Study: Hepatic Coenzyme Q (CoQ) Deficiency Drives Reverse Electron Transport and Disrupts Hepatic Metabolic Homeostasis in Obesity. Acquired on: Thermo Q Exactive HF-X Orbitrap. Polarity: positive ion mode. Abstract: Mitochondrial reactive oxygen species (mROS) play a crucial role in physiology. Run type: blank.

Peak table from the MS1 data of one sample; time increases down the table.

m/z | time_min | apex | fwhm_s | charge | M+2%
115.123 | 14.68 | 1.4e4 | 23 | - | -
257.073 | 14.68 | 1.2e4 | 21 | - | -
393.210 | 14.68 | 9.5e3 | 15 | - | -
302.869 | 14.71 | 3.1e4 | 98 | - | -
252.123 | 14.71 | 2.1e4 | 159 | - | -
278.904 | 14.71 | 1.1e4 | 12 | - | -
224.129 | 14.73 | 1.7e4 | 20 | - | -
401.174 | 14.73 | 1.3e4 | 40 | - | -
272.186 | 14.73 | 1.2e4 | 14 | - | -
101.985 | 14.73 | 1.1e4 | 29 | - | -
241.156 | 14.75 | 1.6e4 | 46 | - | -
188.958 | 14.75 | 1.3e4 | 43 | - | -
142.998 | 14.75 | 1.0e4 | 23 | - | -
95.061 | 14.78 | 1.3e4 | 36 | - | -
222.074 | 14.78 | 1.2e4 | 22 | - | -
239.998 | 14.78 | 8.2e3 | 15 | - | -
175.986 | 14.80 | 1.1e4 | 19 | - | -
160.017 | 14.80 | 1.0e4 | 19 | - | -
351.100 | 14.82 | 1.2e4 | 8 | - | -
241.105 | 14.82 | 1.2e4 | 30 | - | -
332.953 | 14.82 | 1.1e4 | 28 | - | -
95.086 | 14.82 | 1.1e4 | 16 | - | -
150.113 | 14.82 | 1.0e4 | 11 | - | -
336.129 | 14.85 | 1.9e4 | 62 | - | -
325.144 | 14.85 | 1.4e4 | 23 | - | -
180.150 | 14.87 | 1.7e4 | 103 | - | -
153.074 | 14.87 | 1.2e4 | 28 | - | -
85.052 | 14.87 | 1.1e4 | 8 | - | -
75.056 | 14.87 | 1.1e4 | 19 | - | -
154.134 | 14.87 | 1.0e4 | 12 | - | -
232.170 | 14.89 | 1.8e4 | 248 | - | -
101.060 | 14.89 | 1.1e4 | 9 | - | -
200.201 | 14.89 | 1.1e4 | 9 | - | -
528.199 | 14.89 | 9.6e3 | 7 | - | -
186.186 | 14.91 | 1.6e4 | 36 | - | -
444.932 | 14.91 | 1.4e4 | 29 | - | -
303.929 | 14.91 | 1.1e4 | 16 | - | -
121.029 | 14.93 | 1.3e4 | 17 | - | -
144.033 | 14.93 | 1.2e4 | 15 | - | -
220.181 | 14.96 | 1.6e4 | 65 | - | -
